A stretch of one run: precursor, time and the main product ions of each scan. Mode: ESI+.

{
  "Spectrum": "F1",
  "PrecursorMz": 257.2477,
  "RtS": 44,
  "mz_array": [101.9482, 119.0628, 119.9636, 134.9572, 153.9618, 162.9479, 165.0712, 178.9451, 196.9965],
  "intensity_array": [4433, 3867, 5000, 9999, 3867, 3112, 4245, 3584, 3584]
}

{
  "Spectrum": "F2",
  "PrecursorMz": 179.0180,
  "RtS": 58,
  "mz_array": [100.9818, 101.0030, 109.0471, 115.9709, 116.0074, 116.0760, 140.9783, 142.1244, 146.0569, 159.0687, 174.9815],
  "intensity_array": [1765, 9999, 1960, 2695, 2108, 441, 2451, 2353, 2108, 2059, 2009]
}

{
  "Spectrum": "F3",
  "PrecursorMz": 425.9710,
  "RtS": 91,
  "mz_array": [108.9286, 141.0230, 184.9667, 212.9391, 214.9422, 229.9639, 231.9632, 231.9695, 265.8767, 290.9033, 302.8680, 339.1671, 394.7987, 424.3928],
  "intensity_array": [2719, 2793, 2427, 4191, 2059, 9999, 5810, 3603, 3381, 2500, 2206, 2719, 2059, 2500]
}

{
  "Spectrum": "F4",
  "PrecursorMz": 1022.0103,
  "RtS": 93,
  "mz_array": [97.0370, 107.1249, 413.8646, 494.7712, 689.2993, 726.7499, 807.6746, 825.0762, 853.3687, 930.9260, 943.9858, 945.0104, 946.0046, 946.3291],
  "intensity_array": [4665, 2110, 555, 2888, 4111, 2778, 1222, 3000, 1999, 1555, 9999, 2666, 3889, 2444]
}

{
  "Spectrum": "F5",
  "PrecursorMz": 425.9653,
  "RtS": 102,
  "mz_array": [99.0808, 100.9998, 175.0026, 212.9442, 229.9511, 229.9630, 231.9631, 242.9272, 267.8539, 271.0851, 282.8903, 288.0067, 302.9272, 321.9118, 325.1158, 333.8696, 341.2232, 376.3033],
  "intensity_array": [3466, 645, 3628, 3064, 4838, 3305, 9999, 3305, 2661, 2983, 3144, 403, 1774, 4355, 1854, 4758, 2903, 1936]
}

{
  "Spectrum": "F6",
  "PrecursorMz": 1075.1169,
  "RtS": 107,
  "mz_array": [135.0048, 154.0996, 156.1004, 159.0686, 586.7414, 647.8442, 683.4324, 760.3585, 785.7418, 790.6758, 812.4662, 855.6544, 944.0274],
  "intensity_array": [1972, 9999, 1769, 2925, 2041, 2041, 748, 3469, 1632, 1428, 2109, 544, 2448]
}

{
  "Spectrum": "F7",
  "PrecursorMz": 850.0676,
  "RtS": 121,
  "mz_array": [289.9369, 309.9127, 322.9304, 437.8280, 553.8720, 604.1284, 628.9262, 635.2011, 645.8347, 672.7507, 675.9702, 697.5378, 777.5231, 778.9779, 797.1872, 807.9855, 809.0095, 810.0458],
  "intensity_array": [3581, 2313, 2164, 2837, 2387, 2313, 4477, 2685, 1791, 1865, 2387, 2090, 2837, 1642, 1567, 9999, 4030, 1791]
}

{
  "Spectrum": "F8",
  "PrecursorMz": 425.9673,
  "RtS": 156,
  "mz_array": [98.9818, 108.0518, 154.9662, 170.9167, 172.8712, 186.9701, 212.9440, 214.9366, 227.9315, 229.9678, 230.9554, 231.9651, 232.9621, 297.9149, 339.8205, 347.7547, 363.1920, 368.8391],
  "intensity_array": [1880, 1542, 1428, 1842, 1278, 1578, 3120, 1654, 1880, 6616, 1730, 9999, 1804, 1578, 1466, 1390, 1390, 1918]
}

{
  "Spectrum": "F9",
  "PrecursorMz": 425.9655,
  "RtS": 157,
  "mz_array": [98.9837, 168.8362, 185.9373, 186.9592, 187.9399, 188.9648, 189.9414, 191.9423, 202.9861, 211.9502, 212.9387, 214.8957, 214.9353, 229.9656, 231.9640, 232.9509, 232.9712, 281.1190],
  "intensity_array": [1854, 2439, 2146, 3220, 1950, 1902, 4389, 1950, 2146, 1999, 4292, 2683, 4243, 9950, 9999, 3366, 2732, 2048]
}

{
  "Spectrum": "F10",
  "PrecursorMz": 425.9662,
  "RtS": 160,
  "mz_array": [151.0481, 152.0611, 167.0588, 186.9563, 187.9433, 189.9429, 189.9646, 211.9523, 212.9383, 213.9482, 214.9364, 229.9660, 230.9504, 230.9692, 231.9629, 232.9577, 255.0269, 314.1985],
  "intensity_array": [746, 513, 584, 800, 602, 665, 495, 764, 2032, 800, 1979, 6161, 1295, 998, 9999, 693, 531, 495]
}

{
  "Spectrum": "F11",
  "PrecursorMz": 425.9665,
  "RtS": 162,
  "mz_array": [151.0522, 152.0562, 164.8512, 170.9155, 176.7975, 183.7804, 184.0908, 187.9422, 189.9428, 212.9383, 213.9316, 214.9380, 215.9397, 223.9820, 229.9656, 230.9585, 231.9642, 232.9499],
  "intensity_array": [1268, 341, 265, 327, 274, 284, 270, 980, 937, 2347, 355, 2597, 388, 274, 6298, 1008, 9999, 937]
}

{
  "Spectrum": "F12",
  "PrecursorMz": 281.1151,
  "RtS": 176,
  "mz_array": [76.0247, 106.0644, 108.0848, 120.0456, 134.0601, 134.9354, 135.0576, 149.0280, 160.0366, 191.0745, 191.1130, 246.9204],
  "intensity_array": [2092, 1632, 1673, 1632, 9999, 1882, 2636, 2218, 2385, 1506, 1088, 2134]
}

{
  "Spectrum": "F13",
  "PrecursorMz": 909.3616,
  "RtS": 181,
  "mz_array": [134.0564, 168.8130, 175.0686, 193.0829, 300.7629, 308.1231, 309.0860, 309.1267, 352.2418, 370.0940, 382.0863, 454.1697, 455.1760, 456.1760, 457.2137, 479.4366, 713.5733, 782.1260],
  "intensity_array": [776, 747, 1034, 603, 603, 9999, 733, 3894, 804, 661, 675, 589, 2413, 905, 632, 632, 632, 603]
}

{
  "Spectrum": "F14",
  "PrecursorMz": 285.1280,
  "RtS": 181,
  "mz_array": [98.9561, 98.9759, 134.0654, 134.9518, 140.9939, 155.0703, 158.1439, 176.0813, 177.0996, 184.0139, 187.8448, 188.8911, 197.0497, 198.1241, 204.0624, 211.1166, 226.1322, 239.0960],
  "intensity_array": [6528, 4694, 3571, 2347, 5205, 5000, 3366, 4082, 5712, 4184, 1327, 2856, 4794, 3877, 9999, 2856, 2959, 3264]
}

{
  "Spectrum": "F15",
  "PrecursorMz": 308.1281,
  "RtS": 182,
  "mz_array": [115.0511, 133.0493, 134.0446, 134.0643, 148.0597, 158.0412, 169.0095, 173.8644, 175.0717, 176.0745, 178.0835, 180.8726, 191.0526, 201.1019, 202.0802, 221.0695, 227.9704, 289.1055],
  "intensity_array": [2890, 4519, 2951, 2409, 2350, 2890, 3193, 3374, 9999, 6567, 2289, 3012, 2590, 2409, 6142, 2651, 2651, 2832]
}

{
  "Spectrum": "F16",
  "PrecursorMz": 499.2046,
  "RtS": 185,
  "mz_array": [76.9386, 133.0486, 134.0571, 187.0718, 187.1061, 214.9423, 218.9704, 279.1235, 280.9054, 296.8645, 308.1179, 320.1263, 321.1295, 322.1369, 338.2005, 356.9677, 371.0937, 423.1437],
  "intensity_array": [1561, 1902, 3755, 3999, 2048, 1999, 1463, 2780, 1659, 2195, 1805, 9999, 5414, 1854, 2683, 2683, 1854, 2195]
}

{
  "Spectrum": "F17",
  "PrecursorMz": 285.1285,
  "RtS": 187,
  "mz_array": [105.0544, 112.0155, 117.0689, 123.1190, 126.0381, 133.0281, 140.0151, 151.1349, 166.0382, 168.0095, 169.9995, 180.9209, 193.0304, 194.8209, 223.1520, 229.9221, 241.2305, 246.9364],
  "intensity_array": [4094, 3227, 4016, 3857, 4646, 3308, 3386, 3227, 4016, 4646, 3779, 3464, 3623, 9999, 4331, 3857, 3308, 3779]
}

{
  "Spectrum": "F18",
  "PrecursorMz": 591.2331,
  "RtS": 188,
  "mz_array": [114.0862, 215.9036, 220.9543, 260.8449, 305.9350, 306.9663, 307.1056, 308.1194, 334.9109, 353.8349, 360.3227, 385.8147, 400.8138, 433.0273, 462.9076, 470.0909, 512.4675, 516.3859],
  "intensity_array": [1100, 1257, 1069, 1100, 1163, 1730, 9999, 3647, 944, 881, 1321, 1100, 1226, 1226, 1100, 1415, 1100, 1163]
}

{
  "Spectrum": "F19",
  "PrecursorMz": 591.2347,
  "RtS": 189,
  "mz_array": [93.0708, 117.0624, 121.8392, 133.9870, 194.0200, 233.9382, 300.9111, 307.1019, 308.1089, 309.1076, 309.7096, 397.9297, 416.8337, 432.0750, 438.8324, 448.8245, 501.8576, 535.0959],
  "intensity_array": [1048, 645, 1129, 1183, 887, 1075, 914, 9999, 1532, 1102, 699, 726, 699, 1129, 1075, 806, 779, 1344]
}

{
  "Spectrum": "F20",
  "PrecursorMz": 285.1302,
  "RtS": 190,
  "mz_array": [57.0067, 97.0154, 107.9525, 108.9080, 112.0192, 114.0244, 140.0153, 141.0204, 142.8847, 143.1847, 150.0006, 157.8561, 166.0033, 166.0316, 168.0105, 169.0163, 172.0400, 175.0843],
  "intensity_array": [740, 798, 842, 871, 2685, 813, 6996, 2134, 798, 842, 1059, 755, 755, 1523, 9999, 1422, 1205, 813]
}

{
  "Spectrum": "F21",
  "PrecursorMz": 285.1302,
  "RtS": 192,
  "mz_array": [94.9951, 105.8658, 112.0221, 113.0261, 123.0185, 139.9664, 140.0152, 140.9949, 141.0179, 150.0017, 166.0317, 167.0056, 168.0102, 169.0123, 170.0150, 170.9350, 195.0738, 267.1249],
  "intensity_array": [1300, 1300, 3149, 2099, 1424, 1650, 9999, 1899, 1750, 3076, 1925, 1400, 5952, 2800, 1350, 1400, 1374, 1500]
}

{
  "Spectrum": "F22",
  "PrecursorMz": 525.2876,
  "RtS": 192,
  "mz_array": [117.0646, 160.0418, 234.8983, 238.8868, 249.9544, 302.7994, 305.0791, 307.1058, 308.1146, 309.1111, 328.8809, 332.9214, 333.1030, 352.8845, 376.9951, 404.9125, 442.9283, 525.2857],
  "intensity_array": [2156, 2514, 3354, 2514, 2455, 2934, 2036, 2335, 2335, 2634, 2514, 3174, 2873, 2036, 1916, 1976, 2514, 9999]
}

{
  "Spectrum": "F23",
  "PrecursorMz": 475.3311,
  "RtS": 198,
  "mz_array": [146.0521, 191.0637, 225.9704, 232.9772, 308.1180, 321.1304, 321.2195, 326.0821, 347.0387, 350.8794, 391.8428, 423.2749],
  "intensity_array": [8231, 6078, 4507, 5683, 4507, 8231, 6272, 9999, 4899, 6078, 6078, 7059]
}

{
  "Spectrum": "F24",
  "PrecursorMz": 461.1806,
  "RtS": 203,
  "mz_array": [133.0479, 134.0594, 135.0632, 160.0613, 175.0719, 176.0752, 177.0867, 187.0718, 188.0802, 189.0862, 308.1244, 309.1257, 320.1259, 321.1263, 326.1295, 327.1361, 338.1355, 339.1353],
  "intensity_array": [2335, 9999, 1842, 2019, 9486, 2418, 1153, 7685, 5078, 2363, 9340, 1488, 8481, 1107, 1246, 912, 9086, 1321]
}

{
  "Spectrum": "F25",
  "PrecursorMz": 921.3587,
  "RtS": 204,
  "mz_array": [194.9402, 215.9736, 290.9919, 308.1197, 309.1332, 430.3679, 433.9577, 454.9273, 455.9359, 472.9430, 492.9618, 544.9568, 566.9544, 676.0070, 677.9811, 789.9978, 808.0192, 847.5463],
  "intensity_array": [2702, 2433, 2810, 2541, 3945, 2863, 4594, 3838, 2702, 2433, 2486, 2649, 2863, 3298, 7460, 9999, 2810, 2541]
}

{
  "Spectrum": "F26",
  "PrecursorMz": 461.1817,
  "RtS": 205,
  "mz_array": [106.0419, 106.0644, 121.0801, 134.0600, 146.0399, 175.0703, 176.0772, 187.0713, 188.0770, 189.0889, 308.1250, 309.1286, 314.1202, 320.1257, 321.1257, 321.2192, 326.1330, 338.1320],
  "intensity_array": [1540, 1628, 1744, 4128, 1686, 9765, 4970, 4563, 4389, 2993, 9999, 3779, 1656, 9999, 4187, 1570, 2500, 4941]
}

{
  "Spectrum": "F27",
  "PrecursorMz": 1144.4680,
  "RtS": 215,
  "mz_array": [396.1440, 397.1470, 398.1418, 399.1450, 400.1456],
  "intensity_array": [9999, 2038, 3784, 556, 213]
}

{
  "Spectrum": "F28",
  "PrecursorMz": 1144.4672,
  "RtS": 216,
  "mz_array": [168.1696, 170.9999, 212.1995, 225.0827, 254.8015, 257.9309, 259.9647, 314.8023, 330.7350, 393.8824, 396.0540, 396.1433, 397.1447, 398.1399, 399.1449, 399.2058, 400.1446, 912.9409],
  "intensity_array": [202, 180, 180, 198, 166, 169, 166, 187, 191, 184, 195, 9999, 3393, 3838, 735, 169, 187, 184]
}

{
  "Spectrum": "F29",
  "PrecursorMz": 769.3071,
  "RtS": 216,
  "mz_array": [200.9805, 265.9160, 319.3922, 344.0935, 396.1435, 397.1411, 397.3186, 398.1360, 399.1393, 416.7728, 470.7468, 480.7795, 504.0583, 512.9178, 528.9717, 530.9098, 589.3481, 708.2394],
  "intensity_array": [1102, 1405, 1074, 1047, 9999, 3828, 1212, 2396, 1074, 1240, 964, 881, 881, 937, 964, 1019, 1377, 1019]
}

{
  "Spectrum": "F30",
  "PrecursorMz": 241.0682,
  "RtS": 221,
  "mz_array": [114.0034, 118.9957, 137.0085, 137.0432, 145.0031, 151.0054, 152.0001, 160.0118, 169.0178, 172.1082, 174.0012, 178.0227, 182.0070, 183.0110, 188.0047, 191.0200, 192.0171, 197.0136],
  "intensity_array": [4553, 5893, 4909, 4909, 4731, 4909, 5000, 9999, 5087, 4375, 4465, 4909, 5805, 4553, 8036, 6430, 5981, 4018]
}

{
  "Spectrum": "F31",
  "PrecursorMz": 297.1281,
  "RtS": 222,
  "mz_array": [124.0247, 125.0059, 132.0400, 133.0521, 135.1163, 138.0331, 139.0616, 152.0160, 153.0006, 166.0319, 167.0363, 173.8832, 184.0158, 192.1304, 194.0248, 197.1256, 212.1160, 228.1574],
  "intensity_array": [2563, 1240, 1719, 1465, 1183, 1240, 1183, 9999, 1240, 4084, 1577, 1127, 1211, 1465, 1183, 1409, 1127, 1211]
}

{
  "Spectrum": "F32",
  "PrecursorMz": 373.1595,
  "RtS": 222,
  "mz_array": [47.0273, 62.0206, 91.0696, 128.0281, 168.9870, 174.1248, 184.0163, 186.0108, 198.0516, 203.1454, 225.0641, 226.0278, 237.1186, 250.0727, 251.0902, 254.0651, 255.0667, 272.8716],
  "intensity_array": [2021, 2195, 2091, 1847, 1638, 1672, 9999, 2856, 1777, 1638, 2893, 1603, 1950, 1916, 1603, 5156, 4528, 2369]
}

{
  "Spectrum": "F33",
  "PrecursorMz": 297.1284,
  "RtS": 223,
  "mz_array": [85.0761, 97.0115, 122.0084, 124.0209, 133.0481, 138.0327, 139.0492, 149.9967, 151.0168, 152.0150, 153.0160, 154.0128, 165.9951, 166.0309, 167.0425, 184.0397, 194.0246, 265.1182],
  "intensity_array": [1266, 1159, 1073, 1094, 1073, 1116, 1159, 987, 944, 9999, 1008, 1288, 944, 5493, 1910, 965, 987, 1288]
}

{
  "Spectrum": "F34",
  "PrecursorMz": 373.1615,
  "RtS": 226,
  "mz_array": [80.9599, 87.9773, 105.0605, 149.8774, 154.0113, 168.9423, 184.0155, 186.0118, 199.0440, 213.0529, 248.0793, 250.0843, 251.0980, 256.8795, 282.0538, 282.3118, 283.0634, 355.1482],
  "intensity_array": [1651, 2751, 1651, 2064, 2110, 2064, 9999, 3899, 2339, 1789, 1835, 4587, 1881, 1881, 3349, 2247, 2934, 2247]
}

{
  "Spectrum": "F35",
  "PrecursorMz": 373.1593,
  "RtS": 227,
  "mz_array": [62.9676, 167.0769, 173.0543, 184.0149, 185.0191, 187.0408, 200.0448, 200.9494, 202.1079, 239.0666, 250.0964, 266.9198, 268.0819, 282.0518, 300.0748, 301.0768, 310.0739, 359.1482],
  "intensity_array": [1437, 1273, 1246, 9999, 1328, 1301, 1246, 1463, 1301, 2276, 1301, 1599, 1355, 2519, 1599, 1273, 1382, 1301]
}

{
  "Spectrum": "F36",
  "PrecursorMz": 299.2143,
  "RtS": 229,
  "mz_array": [91.0181, 91.0352, 154.0558, 167.0719, 170.0929, 184.1113, 185.1191, 186.1301, 196.1212, 198.1128, 199.1233, 212.1408, 213.1492, 240.0664, 253.1490, 254.1890, 282.1847, 299.2099],
  "intensity_array": [3667, 3000, 2600, 2866, 3601, 2666, 9467, 3066, 3200, 3332, 3132, 7797, 2600, 3200, 2866, 3332, 3200, 9999]
}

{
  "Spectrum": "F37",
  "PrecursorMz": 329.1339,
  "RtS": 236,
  "mz_array": [116.0610, 180.0825, 183.9964, 196.9853, 197.0272, 198.0594, 201.1300, 210.9863, 211.0567, 212.0497, 222.0512, 224.0737, 225.0610, 239.0738, 256.0392, 274.9262, 277.8878, 295.9803],
  "intensity_array": [1791, 2910, 2164, 1865, 2090, 1940, 2015, 1903, 1828, 2276, 2201, 9999, 1903, 3247, 4140, 1865, 1940, 1865]
}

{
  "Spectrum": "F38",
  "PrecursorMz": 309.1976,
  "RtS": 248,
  "mz_array": [47.9571, 107.0837, 138.8196, 166.0598, 167.0718, 177.9534, 180.0806, 193.0967, 194.0798, 195.9058, 208.1168, 225.1573, 233.9991, 236.1074, 237.1047, 243.0949, 267.1996, 309.2020],
  "intensity_array": [1149, 1332, 1279, 1122, 1305, 1201, 3708, 1332, 1070, 1070, 1044, 1227, 1044, 9999, 3393, 1018, 1044, 1070]
}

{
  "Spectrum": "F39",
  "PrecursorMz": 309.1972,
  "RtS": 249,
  "mz_array": [112.9536, 130.0467, 149.9626, 168.0947, 175.1580, 179.0676, 180.0798, 181.0761, 187.0707, 193.0938, 196.0701, 206.0944, 208.0276, 209.1113, 211.0672, 236.1085, 237.1094, 238.1083],
  "intensity_array": [1205, 1179, 1564, 1666, 974, 2051, 4665, 1179, 1282, 1230, 1077, 1051, 1000, 1230, 1743, 9999, 974, 1230]
}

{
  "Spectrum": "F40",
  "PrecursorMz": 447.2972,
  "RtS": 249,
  "mz_array": [104.9972, 106.9292, 128.9527, 181.9180, 209.0912, 209.1199, 210.0391, 222.1242, 236.1045, 273.1701, 315.8484, 341.2343, 369.1217, 369.9328, 373.0325, 373.8017, 390.9764, 447.2958],
  "intensity_array": [1798, 2472, 2754, 1742, 2247, 2023, 1798, 2135, 1966, 2079, 2191, 1966, 2641, 2303, 2023, 1854, 2247, 9999]
}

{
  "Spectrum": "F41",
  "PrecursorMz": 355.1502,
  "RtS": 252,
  "mz_array": [178.0755, 179.0705, 202.0225, 204.0821, 207.9444, 210.0420, 236.1078, 239.0732, 240.0803, 240.1958, 243.0314, 250.0838, 251.0908, 267.0434, 268.0758, 282.0576, 284.0633, 296.1140],
  "intensity_array": [2898, 3523, 3125, 3352, 3010, 3069, 9203, 8466, 8808, 3466, 8236, 7387, 2898, 3352, 9999, 9887, 4091, 4772]
}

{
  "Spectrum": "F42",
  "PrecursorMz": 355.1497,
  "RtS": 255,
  "mz_array": [138.0631, 162.0319, 175.0052, 188.1339, 192.8588, 195.7998, 211.0643, 212.0545, 234.0842, 236.1047, 237.1068, 239.0766, 240.0851, 255.0651, 268.0754, 269.0870, 284.0732, 296.1109],
  "intensity_array": [2419, 1854, 1896, 2057, 1814, 1854, 2459, 2258, 2057, 5605, 3628, 3628, 2822, 1814, 9999, 3791, 1854, 3669]
}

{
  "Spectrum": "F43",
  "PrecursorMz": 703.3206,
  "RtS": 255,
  "mz_array": [107.9690, 214.8256, 272.0921, 295.7578, 313.0742, 362.1115, 363.0059, 363.1476, 364.1465, 364.2014, 365.1684, 394.1113, 396.9455, 436.8789, 439.7667, 454.4711, 631.3093, 633.5267],
  "intensity_array": [1670, 846, 938, 961, 755, 1373, 801, 9999, 2425, 938, 1007, 938, 915, 755, 961, 846, 1190, 732]
}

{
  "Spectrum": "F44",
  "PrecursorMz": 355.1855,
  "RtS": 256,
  "mz_array": [106.0623, 138.8850, 156.9544, 206.0971, 212.0513, 219.0349, 224.0504, 236.1053, 237.1111, 239.0738, 239.1232, 240.0800, 243.0286, 250.0657, 268.0772, 269.0787, 294.0924, 296.1107],
  "intensity_array": [722, 709, 806, 1000, 2208, 722, 875, 9999, 2612, 3347, 875, 2138, 1819, 1000, 8027, 2556, 764, 1444]
}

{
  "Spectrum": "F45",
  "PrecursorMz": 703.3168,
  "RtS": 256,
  "mz_array": [195.0317, 226.0299, 242.8836, 268.0719, 354.4034, 359.0574, 362.8160, 363.1455, 364.1549, 365.1430, 443.7572, 455.9443, 475.8383, 483.8123, 534.8098, 553.3704, 573.1049, 649.3238],
  "intensity_array": [881, 904, 881, 762, 881, 619, 762, 9999, 1666, 1833, 547, 738, 976, 428, 1047, 1380, 785, 1047]
}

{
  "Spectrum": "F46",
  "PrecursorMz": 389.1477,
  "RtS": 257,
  "mz_array": [107.1000, 119.9003, 138.0512, 179.8566, 193.0853, 194.9150, 205.0782, 206.0879, 213.0379, 214.0355, 236.1040, 239.0849, 240.0796, 243.0317, 250.0609, 265.1308, 268.0788, 269.0793],
  "intensity_array": [1888, 1888, 1846, 1803, 1760, 3776, 2189, 2016, 1974, 1803, 8324, 4506, 3347, 2617, 1931, 1803, 9999, 2617]
}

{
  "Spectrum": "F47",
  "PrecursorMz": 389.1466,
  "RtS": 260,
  "mz_array": [117.0710, 122.0106, 193.0856, 211.0476, 212.0531, 224.0179, 225.0557, 235.0475, 236.0696, 236.1052, 237.1090, 239.0755, 240.0828, 244.0406, 250.0688, 268.0767, 269.0832, 296.1133],
  "intensity_array": [1008, 1160, 1178, 1559, 2510, 1083, 2206, 1008, 1122, 9999, 1900, 5248, 1977, 1103, 2851, 8041, 2566, 1673]
}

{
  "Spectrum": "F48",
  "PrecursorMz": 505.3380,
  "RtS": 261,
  "mz_array": [179.1076, 207.0672, 282.8336, 291.1143, 293.2031, 298.2035, 304.8148, 305.7573, 341.0029, 341.2602, 370.3274, 372.8020, 377.7991, 415.2667, 420.2582, 458.7843, 465.6992, 505.3307],
  "intensity_array": [749, 769, 651, 789, 671, 749, 1025, 730, 887, 730, 1065, 1105, 671, 809, 1124, 868, 671, 9999]
}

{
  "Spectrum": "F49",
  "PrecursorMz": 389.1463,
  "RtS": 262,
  "mz_array": [179.0762, 206.0931, 207.0911, 211.0439, 212.0507, 217.0846, 225.0643, 235.0413, 236.1069, 238.1123, 239.0752, 240.0838, 243.0317, 250.0692, 268.0762, 269.0850, 270.0688, 296.1095],
  "intensity_array": [1428, 1805, 1051, 3005, 1631, 1132, 1037, 1105, 9355, 997, 4257, 3208, 1280, 2654, 9999, 2627, 889, 1725]
}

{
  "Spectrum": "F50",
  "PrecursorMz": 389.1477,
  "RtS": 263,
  "mz_array": [130.0643, 206.0958, 207.1015, 211.0444, 212.0513, 225.0569, 234.0893, 235.0452, 236.1062, 237.1082, 238.0687, 239.0750, 240.0804, 243.0334, 250.0687, 268.0784, 269.0816, 296.1121],
  "intensity_array": [393, 1095, 531, 1236, 1435, 902, 402, 746, 9999, 1722, 390, 4282, 1285, 543, 1385, 7226, 1814, 1142]
}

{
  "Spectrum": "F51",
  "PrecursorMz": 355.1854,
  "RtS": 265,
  "mz_array": [108.0849, 115.0682, 157.0120, 158.9759, 164.0754, 173.0754, 196.0116, 200.9297, 215.0533, 230.0276, 248.1089, 250.1229, 251.1388, 264.1016, 268.0853, 280.0788, 282.0891, 294.1855],
  "intensity_array": [4499, 3833, 5331, 4499, 4333, 4250, 3501, 3916, 4834, 3750, 6664, 4917, 4665, 3750, 5248, 3750, 9999, 3667]
}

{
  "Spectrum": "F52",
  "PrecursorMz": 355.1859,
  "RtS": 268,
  "mz_array": [181.0830, 211.0369, 212.0509, 214.1260, 225.0259, 235.0964, 236.9187, 237.9615, 239.0724, 250.1179, 252.0796, 267.0922, 269.0869, 272.8971, 282.0948, 283.0857, 284.0968, 355.1911],
  "intensity_array": [2820, 3794, 3999, 2563, 2409, 3691, 2512, 3589, 9999, 5229, 2614, 2461, 2768, 2871, 6205, 4357, 2820, 2922]
}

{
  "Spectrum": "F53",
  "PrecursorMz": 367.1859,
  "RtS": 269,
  "mz_array": [87.9304, 129.9944, 142.0815, 165.0735, 184.1150, 184.8963, 224.1010, 256.9629, 262.1319, 263.1196, 268.0747, 279.0201, 281.0852, 294.0941, 297.1001, 322.1249, 338.0757, 341.2523],
  "intensity_array": [4238, 6088, 4130, 3803, 4348, 6303, 4130, 4348, 9999, 3696, 3913, 3803, 4890, 6196, 4348, 4348, 4565, 5654]
}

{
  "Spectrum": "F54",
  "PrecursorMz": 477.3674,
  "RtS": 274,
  "mz_array": [57.9377, 137.0591, 150.8900, 168.0713, 204.9842, 234.1389, 237.1024, 250.1779, 251.1768, 275.9268, 333.0298, 350.1076, 380.1932, 381.8016, 396.8659, 410.1230, 430.9539, 474.7968],
  "intensity_array": [1391, 1489, 1456, 1780, 1877, 1456, 1942, 9999, 1683, 1359, 1586, 1748, 1909, 1554, 1262, 1650, 1262, 1489]
}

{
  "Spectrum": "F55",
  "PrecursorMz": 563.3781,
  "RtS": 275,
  "mz_array": [122.0853, 155.0603, 242.7939, 249.0802, 251.0663, 318.1909, 342.1063, 410.1275, 421.3606, 423.1356, 448.2680, 452.9578, 505.3057, 520.0919, 554.9454, 560.3976, 561.3545, 563.3777],
  "intensity_array": [824, 806, 696, 787, 824, 915, 806, 732, 934, 604, 861, 586, 861, 1025, 586, 714, 604, 9999]
}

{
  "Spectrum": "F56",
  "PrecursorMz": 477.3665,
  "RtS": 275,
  "mz_array": [119.1606, 141.0421, 148.1062, 189.0989, 217.0455, 250.1745, 251.1843, 261.1534, 268.8875, 276.1884, 279.1036, 285.1210, 295.1113, 334.8633, 341.2344, 366.0537, 382.9814, 386.8433],
  "intensity_array": [1529, 2235, 1451, 1333, 1333, 9999, 3881, 1412, 2079, 1568, 1529, 1451, 1333, 1294, 1294, 2392, 1412, 1333]
}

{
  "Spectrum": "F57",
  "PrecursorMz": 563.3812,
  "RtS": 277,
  "mz_array": [85.9837, 123.0351, 133.1084, 156.9398, 216.0908, 250.1653, 255.1290, 301.9203, 306.7432, 341.2604, 360.0809, 367.9109, 390.0053, 398.2358, 426.0519, 457.4127, 497.3070, 563.3757],
  "intensity_array": [439, 449, 430, 537, 518, 439, 508, 508, 488, 586, 605, 488, 459, 478, 439, 439, 498, 9999]
}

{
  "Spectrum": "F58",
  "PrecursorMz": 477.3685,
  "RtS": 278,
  "mz_array": [63.0530, 66.0900, 153.9421, 163.0954, 174.1270, 175.1081, 190.8300, 220.0941, 250.1777, 251.1801, 337.9372, 348.9993, 366.8045, 371.1476, 388.1208, 417.2119, 462.2525, 475.2864],
  "intensity_array": [1443, 1476, 1410, 1279, 1311, 1311, 1410, 1476, 9999, 5214, 1311, 1410, 1311, 1476, 1443, 1606, 1344, 1344]
}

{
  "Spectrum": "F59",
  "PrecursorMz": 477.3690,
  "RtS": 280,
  "mz_array": [46.0010, 61.9954, 86.0427, 115.0640, 128.9529, 140.9973, 177.0413, 189.2112, 242.9244, 249.1149, 250.0740, 250.1749, 251.1810, 252.1841, 263.2291, 271.8167, 289.1684, 331.9017],
  "intensity_array": [892, 1350, 801, 1030, 984, 1236, 938, 1282, 1053, 801, 892, 9999, 4438, 961, 846, 1144, 938, 915]
}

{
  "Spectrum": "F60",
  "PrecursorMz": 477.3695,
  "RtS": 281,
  "mz_array": [169.0899, 192.9420, 204.9192, 208.1572, 234.9411, 241.1008, 243.1138, 250.1750, 251.1772, 252.1906, 254.7192, 306.1197, 348.8174, 376.9103, 380.9669, 406.3117, 429.2832, 475.2780],
  "intensity_array": [1461, 1461, 1826, 2374, 2192, 2192, 1918, 9999, 3835, 1644, 1461, 1826, 2146, 2693, 2009, 1689, 2922, 5385]
}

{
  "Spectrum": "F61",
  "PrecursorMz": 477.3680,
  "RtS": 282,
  "mz_array": [135.0028, 167.8473, 220.9041, 226.0216, 244.1608, 247.1650, 250.1779, 251.1737, 269.0805, 287.9819, 291.1418, 338.8639, 362.8322, 363.0407, 401.1289, 437.2126, 475.2927, 475.3299],
  "intensity_array": [1445, 1647, 2690, 1445, 1647, 1526, 9999, 3816, 1927, 2129, 1445, 1606, 1526, 1445, 1445, 1445, 1687, 1647]
}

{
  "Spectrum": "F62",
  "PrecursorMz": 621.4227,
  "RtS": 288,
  "mz_array": [150.0575, 188.9427, 247.9630, 272.3021, 289.9130, 374.8373, 421.9201, 433.3539, 443.0239, 462.1748, 462.8811, 511.8360, 518.9391, 524.7908, 559.7659, 563.2371, 564.3903, 621.4165],
  "intensity_array": [1589, 1213, 2092, 1380, 1339, 1297, 1925, 2051, 1715, 2051, 1506, 1339, 1673, 1758, 1297, 1255, 1506, 9999]
}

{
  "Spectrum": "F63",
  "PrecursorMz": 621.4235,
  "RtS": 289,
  "mz_array": [146.0833, 215.0269, 218.9851, 222.9437, 288.9211, 303.1420, 315.0989, 348.0440, 377.8531, 387.2347, 405.7455, 425.8378, 464.1283, 490.8031, 510.8821, 533.1959, 615.6991, 621.4145],
  "intensity_array": [1088, 862, 839, 929, 816, 998, 839, 1134, 1066, 1814, 907, 1224, 975, 839, 884, 1066, 1111, 9999]
}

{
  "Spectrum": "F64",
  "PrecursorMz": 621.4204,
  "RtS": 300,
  "mz_array": [160.0244, 197.0891, 254.9004, 272.1846, 272.9042, 289.9240, 371.9615, 387.1807, 404.1083, 409.1534, 457.3195, 496.7972, 510.9327, 550.1228, 570.1088, 579.3321, 619.3983, 621.4131],
  "intensity_array": [2127, 3120, 2411, 3830, 2198, 2481, 3120, 2340, 3689, 3261, 4113, 2553, 2695, 2198, 2766, 3545, 4113, 9999]
}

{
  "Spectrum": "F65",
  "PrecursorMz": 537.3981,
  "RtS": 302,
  "mz_array": [178.9266, 229.1230, 248.9202, 290.0558, 290.8495, 295.9360, 319.9296, 323.2339, 331.8690, 360.9084, 370.1782, 400.8057, 405.2089, 408.1831, 465.3301, 471.2869, 481.1551, 537.3984],
  "intensity_array": [2307, 2307, 2756, 3076, 2693, 2500, 2307, 2820, 2243, 2243, 3332, 2629, 3462, 2693, 2693, 2629, 2307, 9999]
}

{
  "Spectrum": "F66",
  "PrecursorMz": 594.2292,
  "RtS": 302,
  "mz_array": [83.1068, 133.9870, 136.9778, 159.1190, 180.0812, 209.1057, 236.1103, 239.0765, 240.0852, 255.9243, 268.0740, 269.0764, 297.1151, 298.1142, 299.1161, 300.1081, 372.9443, 379.8059],
  "intensity_array": [1929, 1535, 1568, 1797, 1666, 2254, 3005, 6567, 3203, 1634, 9999, 4804, 3105, 9247, 2353, 2124, 1699, 2580]
}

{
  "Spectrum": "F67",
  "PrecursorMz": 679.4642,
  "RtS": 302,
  "mz_array": [107.9691, 184.1018, 263.1193, 318.8767, 325.9277, 331.1334, 332.8814, 345.9310, 366.8845, 438.8660, 454.9639, 457.9874, 469.2238, 510.9636, 526.9094, 600.1240, 621.4171, 679.4597],
  "intensity_array": [2342, 2883, 1802, 1711, 1577, 1847, 1892, 1621, 1847, 1892, 2116, 2162, 1711, 1711, 2342, 1666, 1666, 9999]
}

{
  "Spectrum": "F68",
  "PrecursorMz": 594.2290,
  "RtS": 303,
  "mz_array": [105.8863, 117.0516, 206.0954, 212.0518, 236.1025, 237.1040, 239.0771, 240.0807, 241.0779, 268.0774, 269.0813, 270.0604, 283.0849, 296.1055, 297.1071, 298.1129, 299.1130, 371.8380],
  "intensity_array": [958, 1025, 1075, 1983, 3244, 958, 7714, 2756, 1277, 9999, 1025, 1865, 2403, 1731, 1428, 9950, 2639, 1008]
}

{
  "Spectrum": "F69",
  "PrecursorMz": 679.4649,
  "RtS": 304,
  "mz_array": [139.0753, 171.0650, 176.1367, 181.0547, 223.1519, 249.2688, 302.8546, 331.1659, 439.9381, 487.3174, 507.0791, 537.4052, 547.1569, 595.2287, 625.3627, 649.5074, 676.5870, 679.4611],
  "intensity_array": [675, 634, 580, 526, 634, 864, 513, 661, 675, 513, 594, 567, 648, 634, 513, 513, 499, 9999]
}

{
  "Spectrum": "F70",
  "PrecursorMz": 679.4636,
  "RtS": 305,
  "mz_array": [129.9831, 237.0721, 268.1307, 307.1507, 331.2090, 339.2223, 442.8313, 451.4972, 479.8630, 537.5200, 546.1744, 560.4349, 623.7007, 642.7375, 658.5978, 671.7182, 674.3465, 679.4590],
  "intensity_array": [199, 216, 199, 216, 195, 234, 247, 225, 199, 273, 195, 199, 216, 195, 199, 234, 229, 9999]
}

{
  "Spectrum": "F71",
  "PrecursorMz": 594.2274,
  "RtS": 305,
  "mz_array": [211.8892, 224.9063, 236.0998, 268.0818, 269.0780, 285.9851, 295.0940, 296.1000, 298.1103, 319.1856, 329.1945, 338.9034, 342.3859, 347.8842, 354.1489, 362.4258, 373.2322, 379.7472],
  "intensity_array": [4182, 3635, 5180, 3999, 3818, 3818, 3545, 3545, 9999, 3454, 3999, 3274, 3635, 3364, 4726, 5454, 4819, 3635]
}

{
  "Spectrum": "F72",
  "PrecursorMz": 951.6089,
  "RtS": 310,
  "mz_array": [182.7809, 207.1072, 303.1214, 340.8228, 436.2928, 437.1847, 437.2620, 438.1941, 439.2037, 531.7861, 535.8237, 537.3925, 539.3889, 575.0706, 640.7061, 667.1562, 784.6547, 797.5135],
  "intensity_array": [1284, 2335, 1362, 1907, 1362, 9999, 1595, 4553, 1750, 1712, 1284, 1401, 1789, 1478, 1284, 1478, 1789, 1712]
}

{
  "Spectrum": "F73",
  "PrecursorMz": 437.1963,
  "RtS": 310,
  "mz_array": [133.0879, 145.0151, 159.0891, 171.1747, 199.0639, 241.0607, 275.0423, 289.0706, 298.9847, 303.1189, 307.2491, 321.1095, 330.3194, 352.2645, 355.0118, 359.1980, 419.1702, 437.1981],
  "intensity_array": [1897, 2026, 2069, 1982, 2026, 1723, 1982, 1723, 2413, 2973, 1853, 1638, 2069, 1638, 1638, 2156, 2026, 9999]
}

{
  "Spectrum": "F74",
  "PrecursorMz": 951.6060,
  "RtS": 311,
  "mz_array": [97.0077, 111.0455, 124.8923, 141.8448, 186.1521, 258.9072, 303.1096, 332.7112, 347.0578, 387.7136, 424.2712, 437.1927, 438.1924, 439.2057, 479.1713, 485.4043, 628.0393, 646.0940],
  "intensity_array": [561, 609, 785, 769, 577, 897, 785, 721, 609, 753, 561, 9999, 2275, 1042, 833, 561, 785, 609]
}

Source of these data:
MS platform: maXis
Sample: dose: 10 µM; extract: methanol; run type: standard
Dataset: NIH Pharmacologically Active Library
MassIVE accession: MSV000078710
